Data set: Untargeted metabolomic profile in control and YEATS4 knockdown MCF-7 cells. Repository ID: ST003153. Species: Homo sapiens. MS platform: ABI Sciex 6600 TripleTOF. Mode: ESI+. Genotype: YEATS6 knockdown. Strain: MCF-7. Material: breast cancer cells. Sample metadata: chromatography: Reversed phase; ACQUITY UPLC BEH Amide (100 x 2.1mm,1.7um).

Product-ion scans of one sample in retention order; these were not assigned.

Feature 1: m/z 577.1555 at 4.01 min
577.1591 ... 100; 574.7509 ... 11; 538.1498 ... 17; 518.1072 ... 17; 412.0686 ... 11; 397.0285 ... 11; 385.1061 ... 11; 354.4371 ... 6; 353.9822 ... 6; 347.1591 ... 6; 346.0786 ... 6; 343.2893 ... 6; 342.9666 ... 6; 337.0272 ... 6; 299.2894 ... 6; 298.1405 ... 6; 296.7081 ... 6; 254.0501 ... 6; 251.9868 ... 6; 250.9727 ... 6; 213.9953 ... 6; 185.1011 ... 11; 180.0594 ... 6; 177.0809 ... 6; 169.0666 ... 6; 158.9582 ... 6; 157.0063 ... 6; 140.1814 ... 11

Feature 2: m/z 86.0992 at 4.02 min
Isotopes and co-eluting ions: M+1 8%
78.9062 ... 4; 77.9007 ... 4; 75.8956 ... 4; 74.8853 ... 4; 74.1017 ... 4; 73.9445 ... 4; 73.0601 ... 4; 71.9627 ... 4; 70.9127 ... 4; 70.0679 ... 5; 69.0587 ... 4; 68.0950 ... 4; 66.9391 ... 4; 64.0707 ... 4; 63.0065 ... 4; 61.0573 ... 4; 57.0724 ... 4; 56.0503 ... 4; 54.0009 ... 4; 53.0037 ... 5; 51.9298 ... 4; 51.0806 ... 4; 48.0445 ... 4; 44.0524 ... 31; 43.0554 ... 28; 42.0333 ... 4; 41.0397 ... 100; 40.9183 ... 4

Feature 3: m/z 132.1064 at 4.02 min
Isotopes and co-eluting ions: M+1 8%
86.0989 ... 28; 69.0715 ... 2; 44.0515 ... 100; 43.0554 ... 63; 41.0406 ... 29

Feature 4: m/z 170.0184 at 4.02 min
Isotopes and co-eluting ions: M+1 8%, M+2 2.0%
124.0921 ... 24; 122.0839 ... 5; 115.0590 ... 24; 111.0958 ... 9; 108.0127 ... 9; 100.9928 ... 9; 99.9475 ... 5; 97.9930 ... 100; 97.1102 ... 5; 97.0022 ... 9; 96.0481 ... 5; 93.0636 ... 5; 92.0536 ... 9; 87.9500 ... 5; 86.1002 ... 44; 84.9590 ... 5; 83.0617 ... 14; 81.9982 ... 14; 73.0625 ... 5; 71.9532 ... 5; 70.0679 ... 19; 69.0727 ... 9; 68.0463 ... 9; 56.9663 ... 83; 54.9895 ... 5; 44.0496 ... 19; 43.0535 ... 14; 41.0379 ... 9

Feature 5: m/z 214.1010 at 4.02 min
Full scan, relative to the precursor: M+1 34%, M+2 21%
168.0957 ... 100; 154.0425 ... 15; 142.0746 ... 15; 138.9991 ... 15; 135.0722 ... 15; 133.0755 ... 15; 127.0290 ... 31; 126.0425 ... 15; 124.0279 ... 15; 123.0049 ... 31; 119.9473 ... 15; 113.0149 ... 15; 112.1188 ... 15; 111.0070 ... 31; 102.9982 ... 15; 101.0154 ... 31; 98.9734 ... 15; 97.9958 ... 46; 97.0548 ... 15; 86.0989 ... 61; 85.0122 ... 31; 83.0002 ... 61; 82.0173 ... 15; 77.0398 ... 15; 72.9389 ... 15; 71.9341 ... 15; 56.9684 ... 15; 44.0496 ... 15

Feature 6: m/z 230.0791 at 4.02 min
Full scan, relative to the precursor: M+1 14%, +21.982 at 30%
170.0528 ... 3; 153.0255 ... 5; 142.0578 ... 3; 140.0466 ... 3; 125.0285 ... 3; 124.0467 ... 6; 122.0311 ... 4; 108.0186 ... 5; 100.9942 ... 3; 98.9776 ... 100; 97.9958 ... 6; 86.0989 ... 3; 82.9810 ... 3; 71.9508 ... 3; 56.9641 ... 15; 54.9875 ... 5

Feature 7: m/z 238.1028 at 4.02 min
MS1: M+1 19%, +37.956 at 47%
194.0791 ... 24; 193.0740 ... 24; 192.0950 ... 48; 178.0752 ... 48; 177.0639 ... 36; 132.0335 ... 12; 130.0243 ... 12; 126.0615 ... 24; 125.0741 ... 24; 124.0498 ... 24; 122.0637 ... 12; 119.1375 ... 12; 112.0474 ... 12; 109.0258 ... 12; 108.0580 ... 24; 106.9070 ... 12; 98.9748 ... 100; 97.9944 ... 12; 96.9842 ... 12; 86.0650 ... 12; 83.0296 ... 12; 80.0362 ... 12; 74.9364 ... 12; 59.0523 ... 12; 56.9037 ... 12; 54.9812 ... 12; 48.9055 ... 12; 42.9844 ... 12

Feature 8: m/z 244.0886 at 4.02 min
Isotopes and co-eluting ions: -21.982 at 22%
244.0896 ... 25; 226.0768 ... 17; 177.0658 ... 9; 140.9261 ... 9; 130.9345 ... 4; 128.0607 ... 4; 124.0436 ... 9; 123.9184 ... 4; 120.0874 ... 4; 118.0937 ... 4; 117.0757 ... 4; 112.9268 ... 9; 112.0533 ... 100; 111.0070 ... 9; 110.0687 ... 4; 101.9725 ... 9; 101.0111 ... 29; 99.9812 ... 4; 98.9804 ... 9; 96.9344 ... 4; 95.0233 ... 4; 94.0409 ... 4; 84.9953 ... 4; 82.9976 ... 17; 72.0295 ... 4; 67.9826 ... 9; 57.9335 ... 4; 57.0734 ... 4

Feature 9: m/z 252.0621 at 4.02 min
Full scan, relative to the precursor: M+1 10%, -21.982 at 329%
188.0668 ... 6; 170.0547 ... 59; 155.1223 ... 11; 152.0431 ... 13; 142.0545 ... 8; 140.0433 ... 19; 138.0976 ... 8; 134.0614 ... 4; 128.9895 ... 23; 126.0267 ... 44; 125.0285 ... 4; 124.0498 ... 37; 122.0280 ... 11; 111.0173 ... 4; 108.0157 ... 15; 105.9978 ... 6; 100.9942 ... 11; 99.0573 ... 4; 97.9930 ... 56; 96.9994 ... 8; 86.1015 ... 4; 84.9642 ... 4; 83.9748 ... 8; 82.9848 ... 6; 82.0020 ... 11; 72.9605 ... 8; 71.9520 ... 6; 56.9663 ... 100

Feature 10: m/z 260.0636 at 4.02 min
252.1807 ... 5; 216.0601 ... 3; 170.0565 ... 6; 157.0484 ... 3; 140.0466 ... 3; 126.0283 ... 3; 124.0498 ... 3; 116.9860 ... 3; 108.0157 ... 3; 98.9790 ... 100; 81.9994 ... 3; 71.9532 ... 5; 56.9663 ... 11

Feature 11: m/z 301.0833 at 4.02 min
256.0294 ... 3; 188.0668 ... 7; 170.0180 ... 100; 153.0255 ... 22; 152.0431 ... 3; 142.0578 ... 4; 140.0433 ... 9; 132.1014 ... 4; 126.0252 ... 47; 125.0301 ... 3; 124.0451 ... 12; 113.9896 ... 3; 108.0142 ... 4; 98.9776 ... 4; 97.9930 ... 16; 86.0963 ... 11; 81.9994 ... 3; 72.9593 ... 4; 56.9652 ... 16

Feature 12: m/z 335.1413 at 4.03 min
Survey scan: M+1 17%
335.1384 ... 3; 317.1331 ... 4; 222.0504 ... 7; 204.0400 ... 100; 195.0357 ... 2; 190.0281 ... 4; 188.0379 ... 2; 187.0467 ... 2; 186.0313 ... 11; 178.0565 ... 6; 176.0462 ... 15; 174.0307 ... 5; 172.0139 ... 2; 170.0180 ... 79; 161.0004 ... 2; 160.0478 ... 6; 147.0166 ... 15; 126.0267 ... 13; 124.0514 ... 3; 120.0874 ... 2; 97.9944 ... 11; 72.9617 ... 2; 67.9838 ... 6; 56.9663 ... 11

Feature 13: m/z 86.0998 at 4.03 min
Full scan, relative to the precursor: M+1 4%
70.0679 ... 5; 57.0607 ... 2; 56.0535 ... 2; 53.0181 ... 2; 44.0505 ... 54; 43.0554 ... 37; 42.0360 ... 6; 41.0406 ... 100; 40.9192 ... 2

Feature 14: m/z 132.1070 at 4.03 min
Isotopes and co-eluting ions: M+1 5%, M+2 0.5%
86.0989 ... 28; 44.0505 ... 100; 43.0563 ... 62; 41.0397 ... 31

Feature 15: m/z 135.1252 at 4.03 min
89.1177 ... 61; 86.0976 ... 47; 72.0916 ... 3; 69.0727 ... 3; 58.0737 ... 3; 57.0681 ... 3; 46.0740 ... 93; 45.0571 ... 39; 44.0505 ... 100; 43.0526 ... 32; 42.0452 ... 6; 41.0415 ... 5; 40.0304 ... 3

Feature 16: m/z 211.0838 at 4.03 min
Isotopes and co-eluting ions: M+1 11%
193.1014 ... 6; 170.0547 ... 9; 142.0578 ... 9; 140.0449 ... 9; 126.0315 ... 13; 125.0269 ... 6; 124.0467 ... 24; 122.0357 ... 6; 108.0157 ... 41; 103.0353 ... 3; 100.9970 ... 6; 97.9944 ... 95; 97.0036 ... 3; 94.9864 ... 3; 89.1177 ... 9; 84.9590 ... 9; 83.9774 ... 13; 82.9836 ... 6; 81.9956 ... 16; 81.0060 ... 6; 80.0337 ... 3; 78.9873 ... 3; 71.9461 ... 6; 69.9762 ... 3; 66.9897 ... 3; 56.9663 ... 100; 47.9627 ... 3; 44.0496 ... 3

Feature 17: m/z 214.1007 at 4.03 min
170.0510 ... 25; 168.0957 ... 50; 124.0984 ... 25; 123.0064 ... 12; 119.1329 ... 12; 116.9921 ... 12; 113.0134 ... 25; 112.0280 ... 25; 111.0114 ... 50; 108.0157 ... 25; 101.0097 ... 25; 100.0417 ... 12; 98.9762 ... 12; 97.9958 ... 12; 97.0686 ... 25; 94.9809 ... 12; 86.0976 ... 100; 82.9989 ... 83; 81.9969 ... 12; 77.0410 ... 12; 69.0727 ... 25; 67.0553 ... 12; 57.9548 ... 12; 56.9673 ... 50; 49.0639 ... 12; 44.0505 ... 12; 43.0545 ... 25; 42.0096 ... 12

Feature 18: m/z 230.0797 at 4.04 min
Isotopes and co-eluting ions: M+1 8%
170.0510 ... 2; 153.0238 ... 5; 140.0433 ... 2; 124.0467 ... 7; 122.0311 ... 2; 108.0142 ... 3; 98.9776 ... 100; 56.9663 ... 13; 54.9854 ... 5

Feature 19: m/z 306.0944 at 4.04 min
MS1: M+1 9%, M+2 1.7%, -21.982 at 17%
174.0455 ... 100

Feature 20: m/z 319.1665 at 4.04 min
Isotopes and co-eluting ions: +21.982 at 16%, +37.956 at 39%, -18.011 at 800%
306.0863 ... 2; 301.1618 ... 3; 253.1279 ... 2; 229.0597 ... 2; 221.0233 ... 5; 219.0699 ... 2; 217.0507 ... 3; 206.0483 ... 2; 204.9946 ... 2; 198.9986 ... 2; 188.0610 ... 3; 178.9765 ... 2; 174.0437 ... 100; 173.0088 ... 2; 170.0528 ... 11; 154.0739 ... 2; 144.0379 ... 2; 142.0176 ... 12; 132.1030 ... 2; 125.0410 ... 2; 120.0812 ... 2; 119.0148 ... 2; 99.9756 ... 2; 86.0976 ... 14

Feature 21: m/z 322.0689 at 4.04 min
322.0674 ... 23; 283.1384 ... 7; 257.0266 ... 7; 256.0182 ... 14; 254.0073 ... 7; 228.0377 ... 7; 204.0380 ... 7; 198.0758 ... 7; 190.0184 ... 100; 188.0263 ... 3; 184.0584 ... 3; 179.0574 ... 14; 174.0474 ... 3; 170.0547 ... 24; 160.0425 ... 3; 158.9580 ... 3; 157.0889 ... 3; 153.0273 ... 7; 147.0166 ... 3; 142.0210 ... 3; 133.1128 ... 3; 132.1030 ... 7; 130.0676 ... 3; 128.9688 ... 3; 125.9794 ... 3; 120.0812 ... 3; 87.1046 ... 7; 86.0963 ... 40

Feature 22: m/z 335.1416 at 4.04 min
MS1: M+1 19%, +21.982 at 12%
317.1306 ... 4; 222.0483 ... 5; 204.0400 ... 100; 190.0262 ... 4; 186.0294 ... 11; 176.0425 ... 16; 174.0270 ... 5; 170.0180 ... 15; 160.0478 ... 8; 150.0052 ... 4; 147.0183 ... 17; 144.9992 ... 2; 126.0252 ... 6; 120.0828 ... 3; 97.9916 ... 2; 86.0950 ... 2; 67.9826 ... 9; 56.9641 ... 9

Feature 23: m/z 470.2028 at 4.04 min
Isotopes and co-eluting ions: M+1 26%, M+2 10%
470.2006 ... 100; 452.1565 ... 2; 414.1620 ... 1; 413.6646 ... 3; 412.1339 ... 2; 411.1245 ... 2; 376.3910 ... 1; 375.1242 ... 1; 357.1089 ... 7; 340.1067 ... 1; 339.1070 ... 3; 338.4009 ... 1; 338.1191 ... 1; 336.1425 ... 1; 335.3468 ... 1; 335.1436 ... 1; 322.1406 ... 1; 321.0443 ... 1; 320.1208 ... 1; 310.0849 ... 1; 211.1572 ... 1; 204.0480 ... 2; 186.0256 ... 2; 176.0462 ... 1; 170.0565 ... 1; 147.0132 ... 1; 96.8859 ... 1; 56.9684 ... 1

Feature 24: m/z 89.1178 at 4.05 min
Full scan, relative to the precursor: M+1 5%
86.9014 ... 2; 85.9985 ... 2; 83.1052 ... 2; 82.1153 ... 2; 80.9630 ... 2; 75.0447 ... 2; 74.0981 ... 2; 73.9578 ... 2; 73.0914 ... 2; 72.0808 ... 2; 70.9186 ... 2; 59.0092 ... 2; 56.0545 ... 2; 53.9214 ... 2; 50.9862 ... 2; 48.9399 ... 2; 47.0560 ... 2; 46.0731 ... 5; 45.0580 ... 5; 44.0599 ... 5; 43.9377 ... 2; 43.0314 ... 100; 42.0461 ... 2; 41.0379 ... 5; 40.0304 ... 2

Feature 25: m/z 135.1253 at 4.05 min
89.1177 ... 30; 72.0880 ... 3; 46.0740 ... 100; 45.0571 ... 36; 44.0496 ... 41; 43.0517 ... 19; 42.0451 ... 6

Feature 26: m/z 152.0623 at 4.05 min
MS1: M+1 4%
152.0587 ... 14; 135.0330 ... 100; 134.0452 ... 3; 110.0392 ... 47; 109.0537 ... 3; 107.0393 ... 7; 82.0414 ... 8; 80.0249 ... 6; 55.0292 ... 6; 43.0305 ... 7

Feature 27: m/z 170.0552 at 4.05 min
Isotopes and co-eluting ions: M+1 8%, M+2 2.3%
152.0604 ... 20; 142.0729 ... 20; 138.9941 ... 20; 135.0314 ... 40; 124.0921 ... 30; 115.0574 ... 20; 110.0451 ... 20; 109.0787 ... 10; 108.0171 ... 20; 107.0364 ... 20; 106.0007 ... 30; 97.9985 ... 30; 96.9869 ... 20; 96.0729 ... 20; 95.0179 ... 20; 93.0622 ... 10; 92.0509 ... 10; 84.9409 ... 10; 83.0604 ... 50; 81.9994 ... 20; 81.0047 ... 20; 80.0538 ... 10; 71.9508 ... 20; 68.0521 ... 20; 56.9673 ... 100; 55.0333 ... 10; 44.0487 ... 10; 40.9704 ... 10

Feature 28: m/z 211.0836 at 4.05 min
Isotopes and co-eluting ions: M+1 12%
170.0583 ... 6; 169.0098 ... 6; 142.0578 ... 6; 140.9244 ... 6; 140.0466 ... 6; 126.0299 ... 6; 124.0467 ... 20; 122.0326 ... 12; 108.0157 ... 26; 107.1411 ... 3; 106.0007 ... 3; 100.9941 ... 6; 97.9916 ... 17; 96.9966 ... 6; 86.0976 ... 3; 84.9655 ... 6; 83.9813 ... 6; 82.9835 ... 9; 81.9994 ... 9; 81.0035 ... 12; 79.9847 ... 3; 71.9508 ... 6; 68.0208 ... 3; 65.9653 ... 6; 61.9246 ... 3; 58.0458 ... 3; 56.9662 ... 100; 40.9713 ... 3

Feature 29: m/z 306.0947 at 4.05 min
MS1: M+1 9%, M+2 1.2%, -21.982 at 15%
174.0455 ... 100

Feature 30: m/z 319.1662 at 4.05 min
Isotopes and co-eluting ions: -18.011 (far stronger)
221.0275 ... 2; 174.0437 ... 100; 170.0546 ... 3

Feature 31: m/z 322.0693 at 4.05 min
322.0699 ... 24; 301.1617 ... 4; 256.0249 ... 4; 254.0051 ... 4; 228.0271 ... 6; 190.0184 ... 100; 179.0612 ... 4; 170.0546 ... 15; 160.0478 ... 4; 132.1062 ... 10; 86.0976 ... 31; 56.9652 ... 4; 44.0505 ... 4

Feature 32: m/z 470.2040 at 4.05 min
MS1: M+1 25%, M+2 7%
470.2005 ... 100; 452.1505 ... 1; 413.6502 ... 2; 411.1473 ... 1; 357.1115 ... 3; 339.1303 ... 2; 338.1036 ... 1; 336.1502 ... 1; 328.0573 ... 1; 322.0750 ... 1; 249.0703 ... 1; 236.1606 ... 1; 232.2077 ... 1; 228.0144 ... 1; 224.0443 ... 1; 208.0361 ... 1; 202.9393 ... 1; 196.9599 ... 1; 190.0126 ... 1; 188.0648 ... 1; 179.0574 ... 1; 170.0546 ... 1; 160.0123 ... 1; 152.0518 ... 1; 146.9178 ... 1; 132.0997 ... 1; 84.8904 ... 1; 78.9848 ... 1

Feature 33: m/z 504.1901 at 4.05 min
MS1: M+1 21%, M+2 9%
504.1871 ... 100; 470.7035 ... 4; 470.2005 ... 39; 445.1077 ... 3; 391.1054 ... 4; 357.1274 ... 3; 347.2688 ... 1; 344.0420 ... 1; 341.0170 ... 1; 339.0682 ... 1; 337.0811 ... 1; 332.2477 ... 1; 328.1031 ... 1; 322.1305 ... 1; 309.7188 ... 1; 286.1734 ... 1; 277.3041 ... 1; 272.1701 ... 1; 256.0114 ... 1; 221.1132 ... 1; 220.1154 ... 3; 205.9495 ... 1; 196.2170 ... 1; 182.8117 ... 1; 176.0779 ... 1; 171.1119 ... 1; 152.0656 ... 1; 143.1268 ... 1

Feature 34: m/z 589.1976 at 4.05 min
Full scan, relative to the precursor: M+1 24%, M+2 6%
306.0912 ... 100; 174.0418 ... 7

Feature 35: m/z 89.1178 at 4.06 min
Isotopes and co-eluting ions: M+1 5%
76.0083 ... 3; 75.0313 ... 3; 72.0462 ... 8; 68.0753 ... 3; 67.9652 ... 3; 65.0361 ... 3; 64.8934 ... 3; 61.9954 ... 4; 61.0584 ... 3; 60.0490 ... 3; 59.0696 ... 3; 58.0822 ... 3; 57.0405 ... 3; 56.8952 ... 3; 54.9948 ... 3; 54.0215 ... 3; 51.9207 ... 3; 51.0294 ... 3; 47.0714 ... 3; 46.0750 ... 16; 45.9358 ... 3; 45.0608 ... 8; 44.0524 ... 12; 43.0305 ... 100; 42.9015 ... 4; 42.0497 ... 4; 41.0361 ... 3; 40.0491 ... 4

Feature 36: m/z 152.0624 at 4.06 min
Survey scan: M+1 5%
152.0587 ... 12; 135.0346 ... 100; 134.0468 ... 2; 110.0392 ... 39; 109.0537 ... 2; 107.0407 ... 6; 93.0107 ... 2; 82.0427 ... 5; 80.0262 ... 3; 55.0312 ... 8; 43.0296 ... 7

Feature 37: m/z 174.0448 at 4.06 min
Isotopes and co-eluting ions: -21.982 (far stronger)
152.0570 ... 16; 135.0314 ... 80; 130.0659 ... 16; 125.1652 ... 16; 120.0859 ... 16; 119.0716 ... 14; 118.0723 ... 16; 116.9313 ... 14; 115.1238 ... 14; 114.0436 ... 16; 111.9864 ... 16; 110.0392 ... 100; 109.0522 ... 16; 107.0436 ... 16; 105.0493 ... 14; 96.0467 ... 14; 87.1020 ... 32; 86.0976 ... 48; 85.0420 ... 16; 64.0201 ... 14; 61.9677 ... 14; 60.9574 ... 14; 60.0566 ... 14; 59.0588 ... 14; 58.0662 ... 14; 56.9662 ... 14; 55.0323 ... 16; 43.0535 ... 16

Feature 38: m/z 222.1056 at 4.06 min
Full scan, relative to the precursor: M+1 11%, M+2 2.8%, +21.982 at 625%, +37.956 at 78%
144.0699 ... 21; 138.0579 ... 31; 127.0448 ... 3; 126.0599 ... 16; 109.0288 ... 4; 98.9776 ... 100; 98.0625 ... 12; 97.0298 ... 5; 96.0453 ... 19; 84.0470 ... 24; 81.0376 ... 3; 78.0372 ... 2; 71.9520 ... 2; 69.0330 ... 4; 68.0498 ... 2; 61.0276 ... 2; 56.0514 ... 3; 54.9875 ... 2; 43.0194 ... 2

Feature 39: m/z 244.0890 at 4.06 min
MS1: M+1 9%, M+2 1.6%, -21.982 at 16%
244.0896 ... 55; 226.0789 ... 25; 152.0604 ... 13; 144.0682 ... 13; 143.0377 ... 13; 138.0596 ... 19; 126.0551 ... 13; 124.0248 ... 13; 112.0503 ... 100; 110.9788 ... 6; 109.0009 ... 6; 101.9497 ... 6; 101.0125 ... 19; 99.0909 ... 6; 98.9804 ... 37; 98.0389 ... 6; 96.0467 ... 13; 95.0247 ... 13; 94.0245 ... 6; 85.0368 ... 6; 84.0431 ... 6; 83.0015 ... 6; 82.0669 ... 6; 80.9807 ... 6; 72.0367 ... 6; 70.0620 ... 6; 61.0266 ... 6; 54.9833 ... 6

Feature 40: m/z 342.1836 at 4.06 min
319.1609 ... 7; 301.1569 ... 83; 284.1254 ... 12; 283.1455 ... 11; 255.1442 ... 2; 188.0629 ... 10; 171.0384 ... 2; 170.0546 ... 100; 153.0272 ... 20; 152.0622 ... 6; 142.0578 ... 4; 140.0416 ... 6; 124.0467 ... 9; 86.0976 ... 7; 72.9605 ... 4; 59.0599 ... 5; 56.9662 ... 6

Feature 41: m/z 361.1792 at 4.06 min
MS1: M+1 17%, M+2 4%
329.1375 ... 6; 320.1283 ... 16; 319.1710 ... 14; 301.1544 ... 100; 284.1230 ... 14; 283.1360 ... 9; 266.1180 ... 3; 255.1487 ... 4; 248.0887 ... 3; 230.0796 ... 59; 213.0505 ... 3; 212.0649 ... 5; 206.0867 ... 3; 188.0629 ... 17; 187.0775 ... 4; 184.0679 ... 3; 171.0402 ... 4; 170.0528 ... 79; 153.0272 ... 37; 152.0466 ... 3; 142.0562 ... 3; 140.0416 ... 6; 124.0467 ... 4; 116.0046 ... 3; 98.9790 ... 27; 86.0976 ... 3; 72.9641 ... 3; 56.9652 ... 9

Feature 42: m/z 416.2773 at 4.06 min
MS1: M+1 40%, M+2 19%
320.1208 ... 5; 319.1760 ... 3; 305.1478 ... 3; 303.1870 ... 13; 301.1495 ... 8; 285.1805 ... 100; 284.1348 ... 3; 283.1478 ... 3; 268.1416 ... 3; 267.1598 ... 9; 255.1285 ... 3; 248.0932 ... 4; 244.0698 ... 3; 239.1700 ... 4; 237.1551 ... 3; 230.0775 ... 5; 221.1550 ... 3; 188.0687 ... 3; 170.0510 ... 5; 154.0739 ... 3; 153.0238 ... 5; 152.0656 ... 3; 132.9086 ... 4; 132.1062 ... 4; 129.0598 ... 4; 101.0605 ... 3; 98.9790 ... 4; 86.0976 ... 4

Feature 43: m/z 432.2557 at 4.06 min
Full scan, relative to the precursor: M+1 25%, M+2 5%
374.1531 ... 3; 337.1198 ... 4; 320.1308 ... 3; 319.1660 ... 11; 312.0679 ... 4; 303.1968 ... 4; 301.1569 ... 100; 285.1829 ... 12; 284.1277 ... 4; 283.1478 ... 3; 271.1115 ... 6; 243.0543 ... 3; 216.0683 ... 3; 170.0601 ... 6; 153.0255 ... 3; 152.0604 ... 4; 132.1127 ... 3; 86.0976 ... 4

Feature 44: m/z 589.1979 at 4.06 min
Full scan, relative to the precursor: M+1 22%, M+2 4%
306.0937 ... 100; 174.0437 ... 6

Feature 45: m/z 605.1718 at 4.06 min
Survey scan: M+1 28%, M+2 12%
322.0624 ... 100; 306.0912 ... 63; 174.0455 ... 5

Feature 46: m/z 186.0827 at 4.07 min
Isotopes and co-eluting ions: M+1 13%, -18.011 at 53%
168.1195 ... 16; 145.0196 ... 16; 144.0633 ... 16; 142.0747 ... 16; 138.0614 ... 47; 127.0323 ... 16; 126.0632 ... 31; 118.0861 ... 16; 114.0362 ... 16; 113.0076 ... 31; 112.0742 ... 16; 109.0303 ... 31; 103.9776 ... 16; 103.0112 ... 16; 101.9498 ... 16; 99.0434 ... 16; 98.0626 ... 31; 96.0468 ... 78; 94.0791 ... 16; 93.0636 ... 16; 84.9980 ... 100; 84.0032 ... 31; 81.0352 ... 16; 69.0330 ... 16; 68.0510 ... 31; 58.0652 ... 31; 56.0420 ... 16; 55.0553 ... 16

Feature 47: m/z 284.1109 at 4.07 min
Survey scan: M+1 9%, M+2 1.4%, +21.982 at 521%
152.0623 ... 100; 135.0348 ... 5

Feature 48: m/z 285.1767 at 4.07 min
153.0639 ... 77; 152.0606 ... 100; 136.0394 ... 4; 135.0348 ... 7; 110.0364 ... 3

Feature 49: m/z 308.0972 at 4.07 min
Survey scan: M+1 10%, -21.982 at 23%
308.0938 ... 5; 248.0868 ... 5; 187.0661 ... 5; 176.0501 ... 46; 175.0483 ... 56; 174.0439 ... 100; 172.0896 ... 2; 170.0548 ... 5; 163.8826 ... 2; 162.0473 ... 2; 159.0893 ... 2; 153.0656 ... 24; 152.0606 ... 44; 144.0043 ... 2; 136.0410 ... 2; 135.0184 ... 2; 131.0585 ... 2; 126.9832 ... 2; 111.0411 ... 2; 110.0438 ... 2; 86.0964 ... 5; 84.0419 ... 2; 83.0003 ... 2; 78.9362 ... 2; 76.0231 ... 5; 59.9859 ... 2; 56.9621 ... 2; 56.0546 ... 2

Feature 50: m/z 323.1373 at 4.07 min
259.0043 ... 41; 256.0139 ... 27; 240.9993 ... 79; 210.0500 ... 27; 191.0312 ... 27; 190.0205 ... 41; 187.0507 ... 14; 180.0406 ... 14; 179.0651 ... 14; 178.0229 ... 14; 176.0464 ... 14; 175.0558 ... 14; 174.0531 ... 27; 171.0349 ... 55; 170.0493 ... 27; 162.0007 ... 14; 152.0623 ... 27; 146.0165 ... 14; 140.1182 ... 14; 135.0380 ... 14; 133.0432 ... 14; 132.1079 ... 27; 98.9791 ... 100; 97.0036 ... 14; 89.1191 ... 14; 87.0981 ... 14; 86.1003 ... 55; 50.0513 ... 14

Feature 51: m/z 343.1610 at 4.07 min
320.1764 ... 5; 302.1579 ... 72; 301.1596 ... 10; 285.1286 ... 9; 284.1375 ... 9; 257.1327 ... 5; 256.1443 ... 4; 241.9996 ... 5; 228.0188 ... 4; 214.9606 ... 7; 189.0686 ... 5; 188.0766 ... 5; 171.0569 ... 47; 170.0530 ... 48; 154.0339 ... 5; 153.0291 ... 16; 152.0640 ... 36; 140.0450 ... 4; 125.0490 ... 7; 124.0452 ... 9; 87.1047 ... 4; 86.1003 ... 4; 83.9762 ... 4; 60.0567 ... 100; 59.0621 ... 9; 56.9663 ... 9; 55.9830 ... 4; 43.0305 ... 4
